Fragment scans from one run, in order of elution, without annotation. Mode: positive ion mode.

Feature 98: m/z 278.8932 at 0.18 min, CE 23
# m/e I(rel)
80.053 0.971
139.140 0.966
199.764 1.000
247.903 0.929

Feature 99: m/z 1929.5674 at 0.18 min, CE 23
# m/e I(rel)
163.481 0.938
166.849 0.833
207.289 0.736
249.911 0.777
251.789 0.750
425.448 0.911
502.615 0.836
834.308 1.000
863.880 0.842
991.827 0.733
1006.825 0.889
1099.673 0.796
1389.992 0.832
1482.998 0.894

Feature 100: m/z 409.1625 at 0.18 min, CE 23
# m/e I(rel)
60.900 0.411
83.026 0.426
88.978 0.472
99.868 0.364
115.902 0.344
318.791 0.561
409.163 1.000

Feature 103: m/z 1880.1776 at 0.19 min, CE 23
# m/e I(rel)
202.066 0.529
202.089 1.000
212.702 0.565
216.090 0.602
294.885 0.717
589.412 0.711

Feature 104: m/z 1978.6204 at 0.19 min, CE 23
# m/e I(rel)
186.370 0.814
269.007 0.850
424.810 0.740
427.604 0.823
573.324 0.845
740.531 0.748
893.711 0.963
1432.900 1.000
1526.011 0.841

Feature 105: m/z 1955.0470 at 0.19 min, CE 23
# m/e I(rel)
165.042 0.573
193.695 0.579
198.633 0.524
202.089 1.000
216.964 0.598
228.939 0.725
243.070 0.555
270.703 0.604
278.528 0.589
285.726 0.636
375.824 0.571
401.741 0.604
433.407 0.637
438.478 0.695
639.943 0.649
1393.616 0.683
1415.602 0.606
1638.039 0.611

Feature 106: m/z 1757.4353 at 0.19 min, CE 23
# m/e I(rel)
169.996 0.861
185.344 0.828
212.009 0.801
235.653 0.819
310.566 0.818
323.679 0.847
427.236 0.908
1171.330 1.000
1217.384 0.920

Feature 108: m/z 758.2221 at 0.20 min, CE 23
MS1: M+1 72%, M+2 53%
# m/e I(rel)
84.063 0.039
149.045 0.064
167.056 0.100
209.892 0.038
216.963 0.037
221.085 0.119
225.043 0.090
239.095 0.180
281.051 0.258
295.103 0.056
299.062 1.000
341.018 0.087
355.070 0.356
359.028 0.368
415.036 0.373
429.089 0.537
453.245 0.046
492.842 0.039
503.107 0.514
758.225 0.053

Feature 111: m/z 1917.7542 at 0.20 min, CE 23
# m/e I(rel)
164.771 0.740
183.210 0.900
272.440 0.798
394.298 0.704
729.701 0.711
750.860 0.799
1197.238 0.786
1395.507 1.000
1855.140 0.823

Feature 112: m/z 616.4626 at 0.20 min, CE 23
# m/e I(rel)
98.134 0.983
297.955 0.903
565.066 0.934
600.409 1.000

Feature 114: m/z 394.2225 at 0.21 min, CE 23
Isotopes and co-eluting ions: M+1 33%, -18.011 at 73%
# m/e I(rel)
57.034 0.785
73.938 0.693
111.866 0.806
129.004 0.866
202.066 1.000
223.181 0.887
228.982 0.811
258.040 0.771
262.971 0.814
304.977 0.785

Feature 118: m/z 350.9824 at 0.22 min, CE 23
# m/e I(rel)
57.982 0.326
90.977 1.000
117.049 0.366
155.026 0.366
220.935 0.484
250.227 0.353
282.309 0.459

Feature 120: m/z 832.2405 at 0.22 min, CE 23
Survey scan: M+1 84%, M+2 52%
# m/e I(rel)
221.084 0.092
239.095 0.191
281.051 0.115
285.010 0.074
299.062 0.289
313.668 0.062
355.070 1.000
359.031 0.098
415.035 0.128
429.088 0.146
503.105 0.096

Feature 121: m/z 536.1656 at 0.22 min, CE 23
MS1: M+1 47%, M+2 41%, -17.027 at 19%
# m/e I(rel)
193.065 0.294
255.171 0.271
281.051 0.283
299.062 1.000
413.672 0.355

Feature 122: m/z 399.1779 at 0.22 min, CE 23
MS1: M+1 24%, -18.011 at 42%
# m/e I(rel)
164.944 0.026
277.986 0.023
362.084 0.025
399.178 1.000

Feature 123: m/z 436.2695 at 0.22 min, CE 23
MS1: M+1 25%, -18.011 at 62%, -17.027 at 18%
# m/e I(rel)
50.362 0.868
62.305 0.772
83.477 0.749
93.216 0.809
93.915 1.000
122.406 0.821
153.239 0.744
156.457 0.954
265.767 0.798
354.525 0.910

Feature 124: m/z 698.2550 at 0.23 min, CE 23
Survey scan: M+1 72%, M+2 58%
# m/e I(rel)
119.156 0.378
221.085 0.641
239.095 0.602
295.103 1.000
369.124 0.595

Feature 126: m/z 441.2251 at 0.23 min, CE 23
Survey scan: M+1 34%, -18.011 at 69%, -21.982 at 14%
# m/e I(rel)
51.063 0.042
78.096 0.038
98.112 0.046
180.974 0.040
225.916 0.041
272.880 0.042
279.110 0.041
330.314 0.039
441.224 1.000

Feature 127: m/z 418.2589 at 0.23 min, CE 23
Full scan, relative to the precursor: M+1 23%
# m/e I(rel)
120.082 0.929
123.003 1.000
267.288 0.884
318.090 0.889
349.973 0.986

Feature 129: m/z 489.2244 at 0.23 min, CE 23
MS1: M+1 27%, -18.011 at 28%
# m/e I(rel)
100.019 0.080
129.919 0.082
172.114 0.070
177.828 0.092
200.802 0.084
289.892 0.089
363.790 0.083
400.986 0.119
418.995 0.109
463.961 0.083
489.225 1.000

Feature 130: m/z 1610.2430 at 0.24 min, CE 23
# m/e I(rel)
151.768 1.000
170.225 0.876
185.367 0.826
223.796 0.993
234.382 0.870
410.029 0.821
421.547 0.909
447.125 0.888
642.784 0.793
817.001 0.926
849.784 0.852

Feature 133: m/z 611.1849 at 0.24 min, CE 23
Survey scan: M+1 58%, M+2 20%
# m/e I(rel)
64.978 0.065
73.047 0.066
149.046 0.065
221.084 0.089
222.086 0.054
239.094 0.109
286.009 0.071
299.062 0.086
300.062 0.120
355.070 0.777
356.070 1.000
415.037 0.066
416.035 0.115
443.825 0.072
464.178 0.065
547.663 0.058
586.660 0.067
611.184 0.206

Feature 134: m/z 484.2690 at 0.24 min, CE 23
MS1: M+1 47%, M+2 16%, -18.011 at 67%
# m/e I(rel)
52.910 0.345
88.970 0.364
125.046 0.342
153.180 0.333
158.884 0.375
269.105 0.385
329.283 0.375
484.274 1.000

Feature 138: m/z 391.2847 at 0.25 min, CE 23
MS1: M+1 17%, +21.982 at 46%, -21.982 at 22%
# m/e I(rel)
51.952 0.865
67.075 0.840
103.109 0.928
128.135 1.000
162.857 0.938
177.131 0.970
232.203 0.851
270.141 0.854
382.243 0.920
387.088 0.906

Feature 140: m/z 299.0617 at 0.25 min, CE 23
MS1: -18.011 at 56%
# m/e I(rel)
128.065 0.990
225.129 0.900
299.061 1.000

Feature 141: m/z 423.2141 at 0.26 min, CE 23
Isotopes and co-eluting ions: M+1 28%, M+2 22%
# m/e I(rel)
54.943 0.068
131.131 0.071
188.013 0.063
368.166 0.069
423.214 1.000

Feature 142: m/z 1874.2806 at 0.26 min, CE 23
# m/e I(rel)
154.715 0.865
159.197 0.820
192.967 0.814
246.369 0.855
281.242 0.792
292.357 0.811
324.069 0.790
335.153 0.748
500.329 0.868
1067.260 1.000
1333.333 0.869
1380.561 0.879
1704.105 0.931
1709.559 0.809

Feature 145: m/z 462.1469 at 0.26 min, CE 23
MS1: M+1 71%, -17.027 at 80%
# m/e I(rel)
113.934 0.940
144.059 0.912
179.989 1.000
212.980 0.873
324.830 0.819
383.037 0.851
406.864 0.971

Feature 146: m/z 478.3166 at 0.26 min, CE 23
# m/e I(rel)
71.983 0.744
150.893 0.723
151.846 0.757
296.983 1.000
307.164 0.775
463.724 0.779

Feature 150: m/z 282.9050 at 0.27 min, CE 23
# m/e I(rel)
93.931 0.189
192.914 0.222
203.085 1.000

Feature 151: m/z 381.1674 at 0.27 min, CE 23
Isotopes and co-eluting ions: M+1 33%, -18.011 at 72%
# m/e I(rel)
54.046 0.066
63.068 0.061
74.065 0.062
99.873 0.073
149.127 0.063
225.109 0.078
276.004 0.063
308.050 0.073
350.098 0.068
355.679 0.068
381.167 1.000

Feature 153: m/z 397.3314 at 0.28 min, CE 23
# m/e I(rel)
122.122 0.518
159.913 0.474
231.856 0.519
324.959 0.569
345.164 0.598
397.330 1.000

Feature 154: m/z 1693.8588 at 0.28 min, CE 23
# m/e I(rel)
258.150 0.753
258.212 0.777
263.526 0.855
343.166 0.789
536.991 0.723
542.308 1.000
585.659 0.943
640.171 0.890
926.462 0.926

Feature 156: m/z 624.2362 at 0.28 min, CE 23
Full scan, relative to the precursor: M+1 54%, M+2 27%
# m/e I(rel)
214.250 0.828
220.914 0.863
232.166 0.783
295.102 1.000
447.964 0.758
457.148 0.825
532.563 0.880

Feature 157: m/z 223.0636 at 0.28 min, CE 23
# m/e I(rel)
74.173 0.150
77.765 0.152
111.274 0.165
134.780 0.152
223.064 1.000

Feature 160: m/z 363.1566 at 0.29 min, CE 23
# m/e I(rel)
60.900 0.217
72.058 0.183
84.986 0.205
98.064 0.191
202.066 0.406
233.055 0.552
363.156 1.000

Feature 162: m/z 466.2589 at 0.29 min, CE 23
# m/e I(rel)
52.015 0.932
53.058 1.000
80.358 0.869
154.211 0.881
175.292 0.782

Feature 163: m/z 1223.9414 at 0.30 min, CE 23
# m/e I(rel)
131.890 0.849
186.968 0.787
622.172 0.858
627.309 0.780
679.306 1.000
729.549 0.740
1089.760 0.826
1145.989 0.898
1183.005 0.848

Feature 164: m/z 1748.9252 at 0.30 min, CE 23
# m/e I(rel)
153.444 0.851
196.138 0.938
254.971 0.879
351.490 0.850
363.808 0.957
386.283 0.941
917.448 1.000

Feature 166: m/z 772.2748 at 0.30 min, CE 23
# m/e I(rel)
80.948 1.000
92.889 0.901
166.217 0.896
256.856 0.791
280.747 0.891
409.421 0.952
529.458 0.958
547.567 0.993

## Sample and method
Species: Homo sapiens
MS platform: Thermo Orbitrap Exploris 240
Strain: HFF-hTERT fibroblasts
Material: cultured fibroblast cells
Time: 72 hours post infection
Treatment: HCMV infection (TB40/E-GFP)
Sample: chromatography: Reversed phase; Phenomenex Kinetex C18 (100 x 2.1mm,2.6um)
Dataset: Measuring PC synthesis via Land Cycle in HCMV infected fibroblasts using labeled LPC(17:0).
